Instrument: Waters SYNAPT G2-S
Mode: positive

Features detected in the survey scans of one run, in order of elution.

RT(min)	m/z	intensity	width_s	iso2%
20.86	240.232	1.9e2	3	-
20.86	129.102	1.7e2	3	-
20.86	180.979	1.4e2	1	-
20.87	171.113	1.5e2	2	-
20.88	513.309	1.4e2	5	-
20.89	262.980	1.4e2	1	-
20.89	308.231	1.7e2	1	-
20.90	159.970	1.4e2	2	-
20.90	279.092	2.0e2	8	-
20.94	143.119	1.6e2	3	-
20.94	391.285	1.5e2	3	-
20.95	492.283	1.5e2	1	-
20.95	342.720	1.3e2	3	-
20.96	171.113	1.4e2	2	-
20.97	325.215	1.3e2	4	-
20.97	514.299	1.4e2	5	-
20.97	150.112	1.6e2	5	-
20.98	331.214	2.7e2	3	-
20.98	446.271	2.0e2	1	-
20.99	194.118	1.4e2	5	-
20.99	331.211	2.5e2	2	-
20.99	199.179	1.4e2	4	-
21.00	240.232	2.2e2	2	-
21.01	342.721	1.3e2	3	-
21.02	149.022	1.6e2	3	-
21.03	492.282	1.4e2	2	-
21.04	331.216	1.9e2	2	-
21.05	342.720	1.6e2	1	-
21.06	171.149	2.9e2	5	-
21.06	124.024	1.4e2	4	-
21.06	125.108	1.4e2	4	-
21.07	205.164	1.3e2	2	-
21.07	279.093	2.0e2	5	-
21.07	308.707	1.8e2	2	-
21.07	171.113	1.6e2	5	-
21.07	325.211	1.3e2	4	-
21.08	139.123	3.0e2	2	-
21.08	301.286	2.6e2	2	-
21.09	59.060	1.8e2	1	-
21.10	388.177	1.7e2	2	-
